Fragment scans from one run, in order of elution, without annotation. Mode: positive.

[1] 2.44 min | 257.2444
130.119(100)
97.024(89)
197.075(83)
239.099(78)
83.083(74)
197.100(66)
125.134(54)
148.067(53)
127.108(49)
221.107(48)
110.068(39)
220.107(38)
237.211(34)
141.051(27)
197.169(16)

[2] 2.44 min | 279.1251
166.088(100)
120.069(74)
233.163(50)
106.050(35)
239.124(29)
97.027(27)
277.121(25)
273.160(22)
261.188(22)
121.017(21)
237.011(21)
229.948(17)
243.134(17)
159.984(8)

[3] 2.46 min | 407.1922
407.195(100)
349.191(11)
350.186(7)
329.113(5)
324.118(5)
405.235(5)
405.173(4)
404.380(4)
236.079(4)
283.051(4)
237.129(3)
371.184(3)
247.939(3)
347.199(3)
240.047(3)
367.096(3)
389.080(3)
361.265(2)
167.072(2)
267.138(2)
349.114(2)
349.841(2)

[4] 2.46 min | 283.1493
283.151(100)
265.147(16)
281.140(11)
261.234(8)
266.227(7)
266.245(7)
125.118(7)
181.154(6)
119.085(6)
97.067(6)
207.103(6)
121.044(5)
247.132(5)
225.217(5)
151.143(5)
189.098(5)
281.174(5)
177.129(5)
265.252(5)
94.064(4)
255.143(4)
281.095(4)

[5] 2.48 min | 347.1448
311.117(100)
211.079(77)
175.072(67)
253.089(62)
211.055(41)
260.083(32)
177.063(29)
99.052(21)
239.116(20)
236.091(20)
267.102(19)
319.214(19)
180.072(19)
234.105(19)
275.093(19)
215.144(18)
145.070(18)
328.113(18)
215.087(17)
226.092(17)
223.053(16)
225.097(16)

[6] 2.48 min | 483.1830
481.260(100)
481.191(18)
151.038(7)
317.035(6)
169.039(6)
178.081(6)
161.005(6)
374.256(6)
244.066(6)
162.067(5)
243.034(5)
219.085(5)
301.151(5)
463.284(5)
383.149(5)
372.994(5)
111.044(5)
250.067(5)
285.124(5)
369.183(5)
480.188(5)
271.105(4)

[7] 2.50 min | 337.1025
276.094(100)
300.866(81)
279.149(78)
262.999(76)
165.089(73)
143.111(71)
203.977(68)
296.079(65)
201.012(63)
291.267(62)
149.101(59)
204.969(58)
237.103(58)
232.090(57)
187.110(56)
335.090(56)
212.996(54)
335.184(53)
207.106(46)
298.017(46)
335.207(35)
277.099(34)

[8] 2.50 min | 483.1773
483.174(100)
481.257(73)
315.112(15)
283.097(12)
481.188(9)
137.057(8)
331.063(8)
115.073(7)
316.127(7)
163.059(7)
153.127(6)
107.077(6)
181.049(5)
266.144(5)
221.106(5)
211.117(5)
321.159(5)
179.042(5)
297.101(5)
282.108(4)
441.212(4)
392.026(4)

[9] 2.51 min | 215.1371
215.140(100)
172.132(36)
154.120(20)
171.012(18)
156.107(17)
157.062(17)
171.078(17)
197.130(15)
163.038(12)
187.096(11)

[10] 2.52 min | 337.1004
337.103(100)
307.022(11)
335.166(11)
319.116(11)
237.028(10)
129.085(9)
136.072(8)
249.099(8)
177.111(8)
278.168(8)
335.191(6)
141.081(6)
249.130(6)
216.116(5)
335.273(5)
125.081(3)
109.099(2)

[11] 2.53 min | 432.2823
415.247(100)
415.190(72)
89.062(60)
432.277(55)
416.258(53)
133.086(43)
221.130(34)
239.145(27)
229.130(27)
379.162(25)
353.066(24)
416.180(22)
339.112(21)
123.048(19)
244.017(19)
345.075(18)
230.098(18)
145.050(17)
265.130(17)
371.204(17)
408.988(17)
240.150(16)

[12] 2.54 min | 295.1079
115.035(100)
133.045(93)
184.102(73)
139.046(71)
211.025(66)
229.062(66)
175.057(62)
259.099(62)
235.084(60)
293.205(58)
203.063(55)
161.030(54)
192.091(50)
179.173(49)
277.204(48)
278.083(46)
207.084(45)
107.081(44)
195.095(44)
277.082(44)
170.053(43)
235.101(42)

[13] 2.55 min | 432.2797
415.254(100)
416.245(35)
133.084(18)
89.057(13)
177.109(12)
178.122(8)
179.055(8)
327.189(7)
285.097(6)
107.062(6)
221.140(6)
251.119(6)
239.147(6)
134.084(5)
226.117(5)
167.053(5)
242.016(5)
284.165(5)
158.080(5)
265.143(5)
417.256(5)
371.218(5)

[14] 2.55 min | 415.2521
133.089(100)
177.104(34)
371.217(21)
221.138(19)
327.207(14)
283.188(13)
178.101(11)
176.096(11)
143.114(10)
413.246(10)
276.042(10)
307.149(9)
243.113(9)
115.042(9)
107.063(9)
89.057(8)
98.977(8)
134.087(8)
234.109(8)
222.142(7)
100.072(7)
296.196(7)

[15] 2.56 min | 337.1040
337.103(100)
270.185(12)
219.112(10)
335.165(10)
139.040(10)
284.218(9)
238.999(9)
209.135(8)
319.996(8)
192.980(8)
334.205(8)
209.217(8)
277.128(8)
289.113(7)
285.077(6)
240.116(6)
321.151(6)
317.173(4)
326.898(3)

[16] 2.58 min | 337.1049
337.107(100)
234.109(8)
151.076(7)
180.074(5)
277.110(5)
298.990(5)
216.132(4)
183.103(4)
311.150(4)
204.124(4)
217.148(4)
121.038(4)
217.110(4)
275.160(3)
333.227(3)
179.072(3)
335.219(3)
290.129(3)

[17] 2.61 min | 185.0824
185.086(100)
170.060(47)
153.051(29)
154.064(29)
98.067(26)
179.974(14)
181.120(13)
122.101(12)
155.034(11)
145.962(11)
166.099(10)

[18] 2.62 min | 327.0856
327.090(100)
175.041(83)
189.057(23)
285.280(21)
286.276(16)
325.170(16)
325.099(15)
309.087(15)
309.111(13)
86.100(13)
107.049(12)
155.107(11)
176.043(11)
293.196(11)
325.217(10)
161.135(10)
170.032(10)
195.004(10)
234.052(10)
127.042(9)
325.281(9)
318.214(9)

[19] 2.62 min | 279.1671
120.084(100)
233.088(23)
120.062(21)
123.043(19)
195.100(19)
105.037(18)
132.107(17)
139.036(15)
218.120(15)
225.112(15)
109.068(14)
167.031(13)
172.042(13)
211.067(13)
262.113(12)
221.078(11)
151.074(11)
233.164(11)
277.226(6)

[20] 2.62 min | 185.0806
185.082(100)
170.047(81)
153.047(42)
181.117(38)
95.008(28)
163.108(27)
157.074(19)
100.027(18)
167.101(13)
97.055(11)
183.182(10)
170.111(4)

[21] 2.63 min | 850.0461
808.007(100)
850.041(60)
675.977(25)
808.997(16)
655.982(12)
245.936(10)
471.969(10)
563.182(9)
563.966(8)
461.012(7)
236.977(7)
549.199(7)
335.171(7)
689.215(6)
348.966(6)
411.950(6)
493.055(6)
676.980(6)
237.944(6)
250.909(6)
264.060(6)
321.023(6)

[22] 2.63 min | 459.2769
133.084(100)
221.134(69)
175.094(52)
291.132(39)
177.109(36)
217.133(36)
279.140(35)
89.061(33)
132.103(33)
457.211(32)
283.187(30)
107.064(30)
415.150(30)
222.100(28)
332.223(28)
251.073(27)
336.083(27)
309.191(26)
298.112(25)
96.037(25)
329.140(23)
201.100(23)

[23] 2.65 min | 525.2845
525.277(100)
219.097(13)
523.244(13)
267.148(10)
181.046(8)
167.104(6)
325.006(6)
169.045(6)
121.085(5)
337.066(5)
275.099(5)
507.225(5)
255.109(4)
278.128(4)
365.131(4)
193.082(4)
370.140(4)
309.135(4)
340.022(4)
325.134(4)
368.145(4)
245.072(4)

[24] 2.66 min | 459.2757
177.114(100)
133.086(93)
134.088(30)
221.144(24)
283.177(23)
235.041(16)
415.225(15)
265.169(12)
140.067(11)
271.164(11)
131.054(10)
289.071(10)
131.072(10)
107.074(9)
278.097(9)
239.147(9)
274.097(9)
220.065(9)
135.097(8)
222.141(8)
249.122(8)
89.061(7)

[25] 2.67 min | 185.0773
170.057(100)
153.055(38)
127.096(24)
125.057(23)
167.123(14)
163.892(12)
154.054(12)
97.046(12)
163.935(12)
167.144(10)
97.968(7)

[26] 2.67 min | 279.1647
277.108(100)
91.054(68)
138.065(64)
138.052(63)
258.944(63)
86.092(58)
166.090(57)
131.066(56)
245.246(52)
209.097(49)
171.068(47)
225.085(45)
235.074(44)
178.962(37)
262.181(37)
135.018(37)
215.984(37)
261.106(37)
262.229(35)
237.087(34)
109.065(30)
233.075(27)

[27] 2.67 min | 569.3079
569.316(100)
249.117(13)
181.056(12)
239.083(12)
323.138(10)
249.100(10)
95.086(9)
337.091(9)
348.186(7)
267.096(7)
299.073(7)
268.119(6)
263.098(6)
190.821(5)
260.071(5)
306.144(5)
325.174(5)
361.137(5)
237.119(5)
194.081(5)
225.087(5)
328.098(5)

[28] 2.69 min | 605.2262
201.038(100)
590.198(69)
251.110(68)
314.133(65)
249.110(57)
267.116(54)
250.124(52)
337.099(48)
419.082(48)
211.091(47)
208.101(46)
300.176(42)
492.208(42)
537.185(41)
447.191(41)
409.046(40)
263.056(37)
279.121(37)
177.113(36)
197.076(36)
253.008(36)
289.141(36)

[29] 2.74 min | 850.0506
808.013(100)
850.052(36)
809.018(17)
675.993(16)
451.964(9)
545.218(9)
505.131(9)
260.948(9)
209.947(8)
500.999(7)
299.932(6)
256.929(6)
535.147(6)
318.930(6)
365.224(6)
549.239(6)
479.953(6)
360.945(6)
256.118(6)
460.984(5)
289.932(5)
399.091(5)

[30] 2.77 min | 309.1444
309.142(100)
307.157(20)
293.209(18)
181.048(16)
177.114(11)
123.119(10)
266.221(10)
191.112(9)
133.090(9)
195.085(8)
130.108(8)
267.155(8)
251.236(8)
293.134(8)
107.047(7)
204.101(7)
171.015(7)
211.073(7)
161.096(7)
237.028(6)
253.033(6)
266.001(6)

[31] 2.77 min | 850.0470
808.005(100)
850.050(28)
809.004(15)
675.975(13)
431.949(8)
563.971(8)
677.980(6)
273.077(5)
382.964(5)
451.213(5)
471.962(4)
452.943(4)
238.111(4)
339.941(4)
412.938(4)
740.261(4)
432.129(4)
451.959(4)
693.991(4)
535.134(4)
655.975(4)
164.917(4)

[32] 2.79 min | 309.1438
309.143(100)
139.048(19)
307.216(11)
224.141(7)
307.127(6)
191.186(5)
245.232(5)
293.177(5)
275.163(5)
237.029(4)
265.091(4)
171.109(4)
291.148(4)
289.191(4)
213.116(4)
307.259(3)
99.077(3)
247.092(3)
183.117(3)
292.146(3)
255.078(3)
181.039(3)

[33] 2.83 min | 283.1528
283.149(100)
123.039(23)
89.056(20)
181.047(19)
225.218(19)
281.107(18)
141.055(16)
218.120(16)
256.042(16)
222.143(14)
265.203(14)
113.097(13)
167.146(13)
181.071(12)
133.082(11)
241.209(11)
195.176(11)
239.130(11)
207.099(11)
183.104(10)
265.067(10)
267.011(10)

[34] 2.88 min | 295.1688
139.043(100)
279.118(59)
237.088(49)
265.098(49)
293.119(48)
131.042(45)
194.091(45)
258.058(44)
121.048(43)
208.027(42)
275.097(40)
203.062(39)
167.077(37)
101.052(35)
149.061(35)
179.098(35)
195.117(35)
266.982(35)
95.059(34)
103.020(32)
193.079(32)
247.114(32)

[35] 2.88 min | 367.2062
365.143(100)
349.168(39)
209.078(38)
365.184(30)
331.218(29)
318.220(29)
315.110(28)
195.109(27)
125.090(27)
182.079(23)
279.131(21)
347.257(21)
195.082(19)
275.103(19)
351.234(18)
251.088(17)
249.118(17)
271.131(16)
347.209(16)
181.043(16)
318.163(13)
259.113(11)

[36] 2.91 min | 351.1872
293.167(100)
120.074(76)
98.975(74)
177.057(72)
189.088(70)
155.100(69)
349.120(67)
205.108(66)
244.120(66)
116.064(65)
328.173(63)
335.161(63)
349.222(63)
132.097(62)
233.077(62)
215.077(60)
299.204(59)
256.150(51)
257.171(50)
297.111(48)
205.086(45)
265.010(44)

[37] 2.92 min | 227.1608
209.154(100)
127.110(98)
109.099(28)
151.113(24)
191.142(21)
149.128(20)
192.152(19)
127.077(18)
150.098(18)
181.052(17)
125.096(16)
123.087(16)
169.079(16)
99.080(14)
139.109(13)
168.141(13)
149.058(12)
137.045(12)
128.113(11)
155.104(11)
169.132(11)
149.096(10)

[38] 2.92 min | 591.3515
591.349(100)
133.085(32)
177.108(27)
221.136(19)
327.193(15)
267.152(15)
175.091(11)
222.142(10)
309.191(9)
265.158(8)
181.060(8)
165.051(7)
89.057(7)
354.216(7)
90.065(7)
138.062(7)
289.086(6)
319.120(6)
309.130(5)
325.168(5)
349.154(5)
372.214(5)

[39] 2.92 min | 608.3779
608.375(100)
591.357(26)
133.082(10)
177.109(10)
267.148(9)
592.355(9)
89.055(8)
593.365(6)
365.130(6)
134.087(5)
135.096(5)
425.114(4)
310.185(4)
604.319(4)
408.217(3)
265.135(3)
169.082(3)
257.044(3)
382.133(3)
605.325(3)
583.171(3)
209.061(3)

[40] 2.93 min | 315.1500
149.061(100)
313.147(44)
105.035(41)
133.019(38)
133.066(36)
213.074(35)
101.072(25)
95.091(24)
151.033(23)
189.043(23)
268.118(22)
237.019(21)
267.110(21)
295.127(21)
99.082(20)
198.071(19)
209.104(19)
297.151(19)
239.163(17)
278.089(17)
177.109(16)
219.070(16)

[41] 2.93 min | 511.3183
267.159(100)
181.054(41)
268.158(17)
509.264(12)
261.151(11)
495.172(11)
266.066(10)
176.043(10)
359.067(10)
266.147(10)
235.177(9)
509.296(9)
182.061(9)
195.077(9)
269.175(8)
365.085(8)
343.105(8)
181.130(8)
312.123(8)
449.151(7)
175.100(7)
491.273(7)

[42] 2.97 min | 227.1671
227.170(100)
209.156(88)
191.148(36)
127.106(28)
109.097(28)
99.044(21)
210.162(21)
151.105(20)
125.081(17)
123.079(16)
167.065(15)
153.100(13)
128.105(13)
192.152(12)
137.092(12)
105.076(11)
121.030(11)
121.088(11)
125.101(10)
133.095(10)
167.139(10)
184.982(7)

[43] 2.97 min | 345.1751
137.057(100)
163.071(72)
97.008(24)
181.043(24)
328.161(22)
167.078(22)
122.029(21)
176.067(19)
251.018(19)
311.191(18)
245.066(16)
201.141(15)
149.061(15)
195.087(14)
194.072(14)
199.070(14)
222.097(14)
224.034(13)
165.095(11)
327.165(11)
310.185(11)
297.183(11)

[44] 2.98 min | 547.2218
267.165(100)
285.115(30)
319.108(28)
299.143(25)
165.080(22)
219.101(21)
229.050(21)
545.269(20)
230.129(20)
497.316(19)
309.146(18)
464.173(18)
288.113(17)
262.122(17)
445.173(17)
544.208(17)
545.167(17)
151.041(16)
283.145(16)
286.134(16)
298.212(16)
544.310(15)

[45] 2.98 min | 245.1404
245.141(100)
227.128(26)
171.100(22)
189.109(15)
217.056(14)
189.086(14)
205.078(13)
227.096(12)
109.090(11)
208.136(10)
211.142(10)
125.076(9)
228.133(9)
184.150(8)
217.088(7)
190.099(4)
196.883(3)

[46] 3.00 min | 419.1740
205.094(100)
167.069(71)
173.067(67)
235.098(62)
265.106(60)
383.152(54)
190.064(52)
217.082(46)
401.155(45)
217.105(39)
330.136(27)
235.076(24)
161.076(22)
315.095(21)
191.083(20)
203.078(20)
265.077(20)
401.115(19)
232.107(17)
263.127(17)
331.126(16)
351.122(15)

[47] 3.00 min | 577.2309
575.225(100)
259.005(91)
575.207(74)
232.056(67)
267.171(67)
229.121(54)
245.148(52)
274.998(52)
337.102(51)
241.992(50)
295.070(50)
224.952(49)
157.105(48)
255.016(48)
299.016(46)
425.185(46)
344.210(45)
365.147(45)
177.120(44)
261.106(44)
575.268(44)
320.098(43)

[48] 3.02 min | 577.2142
577.217(100)
401.167(4)
408.219(4)
231.063(4)
408.074(4)
446.151(4)
327.099(4)
249.138(4)
424.228(4)
197.066(4)
123.053(4)
255.049(4)
425.154(4)
295.147(4)
575.217(4)
554.013(4)
530.210(3)
431.117(3)
294.112(3)
409.123(3)
162.066(3)
234.122(3)

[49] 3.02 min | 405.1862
167.072(100)
167.051(62)
163.074(28)
179.066(27)
233.133(27)
224.998(21)
372.164(20)
264.188(19)
193.066(17)
161.046(17)
121.045(16)
253.035(16)
133.089(16)
388.180(15)
199.019(15)
153.049(14)
237.109(14)
168.084(13)
325.204(13)
346.018(13)
131.047(13)
356.139(13)

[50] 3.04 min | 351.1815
226.092(100)
231.045(99)
291.167(93)
293.128(88)
215.092(86)
89.058(85)
237.020(79)
303.077(76)
335.158(76)
119.082(75)
217.086(75)
237.109(75)
279.160(75)
349.199(74)
343.056(72)
167.107(71)
309.165(71)
135.971(69)
230.987(68)
168.083(63)
310.073(63)
193.080(61)

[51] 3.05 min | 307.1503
153.175(100)
263.104(95)
245.205(80)
207.098(71)
305.110(67)
239.131(66)
262.098(65)
207.050(64)
211.066(63)
228.151(61)
273.097(60)
214.088(53)
243.223(53)
290.080(53)
158.080(52)
221.096(52)
243.071(51)
245.103(50)
267.073(47)
291.096(47)
251.042(46)
203.066(43)

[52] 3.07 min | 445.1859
445.187(100)
213.026(9)
234.079(8)
233.123(8)
443.290(6)
177.143(6)
215.149(6)
291.042(5)
183.100(5)
443.249(5)
335.067(4)
293.210(4)
404.104(4)
185.141(4)
437.423(4)
235.098(3)
237.027(3)
426.245(3)
426.286(3)
443.214(3)
243.113(3)
175.086(3)

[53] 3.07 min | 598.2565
265.098(100)
247.076(38)
173.052(30)
104.038(28)
217.079(27)
401.151(25)
145.035(24)
123.038(23)
335.169(23)
181.042(21)
185.041(21)
266.082(20)
320.194(20)
429.115(20)
311.122(19)
340.040(19)
596.325(19)
351.123(19)
291.098(18)
581.193(18)
189.054(18)
197.080(18)

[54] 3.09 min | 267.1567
265.136(100)
263.071(98)
209.100(68)
249.110(63)
250.154(61)
227.064(56)
95.047(54)
125.061(54)
231.216(51)
251.106(50)
223.151(49)
209.128(48)
231.109(46)
221.088(40)
225.119(39)
205.998(38)
249.063(33)
197.125(30)
249.980(16)
207.238(10)

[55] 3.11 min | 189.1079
171.093(100)
125.089(86)
97.095(43)
126.092(38)
98.100(19)
107.076(18)
153.082(17)
83.079(17)
84.078(13)
125.972(13)
97.985(10)
157.055(10)
130.953(10)
91.049(9)
143.988(8)

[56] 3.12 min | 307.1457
171.007(100)
196.084(70)
127.066(69)
121.093(64)
289.141(62)
265.127(61)
266.143(55)
109.060(54)
275.073(54)
171.138(51)
285.045(50)
305.290(50)
223.120(50)
123.056(46)
243.022(43)
253.150(39)
133.086(38)
249.111(37)
193.128(31)
289.117(31)
304.246(28)
139.112(23)

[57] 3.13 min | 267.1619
249.140(100)
265.135(72)
209.116(69)
250.109(65)
231.153(60)
197.111(56)
217.086(53)
168.038(50)
223.127(39)
123.096(38)
189.113(38)
221.113(37)
122.100(35)
127.071(34)
215.180(31)
101.053(29)
249.095(29)
225.103(28)
191.113(28)
159.071(26)
165.081(25)
206.084(25)

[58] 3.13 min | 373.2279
211.164(100)
210.118(34)
137.058(32)
89.063(31)
193.157(23)
241.994(19)
156.100(17)
133.087(17)
97.063(16)
327.190(16)
90.059(15)
186.188(15)
173.080(15)
175.129(15)
312.025(15)
125.087(14)
134.073(14)
323.065(14)
205.028(13)
283.171(12)
177.105(12)
165.078(12)

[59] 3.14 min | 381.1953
381.199(100)
379.218(61)
313.188(53)
207.142(31)
207.073(30)
200.051(28)
181.053(28)
329.226(26)
233.063(25)
135.120(24)
262.119(23)
331.204(22)
289.156(22)
195.119(21)
312.150(20)
337.179(20)
251.127(20)
221.101(19)
301.082(19)
311.211(19)
331.123(18)
217.094(17)

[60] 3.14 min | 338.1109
319.184(100)
123.033(55)
139.056(49)
321.167(41)
333.215(41)
183.098(39)
336.396(26)
249.088(24)
279.163(24)
336.150(18)
241.084(13)

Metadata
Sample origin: Homo sapiens
Instrument: maXis
Preparation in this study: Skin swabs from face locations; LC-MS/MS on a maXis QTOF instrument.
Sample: treatment: no cleanser (washout, water only); material: facial skin swab; time: end of washout, week 4
Project: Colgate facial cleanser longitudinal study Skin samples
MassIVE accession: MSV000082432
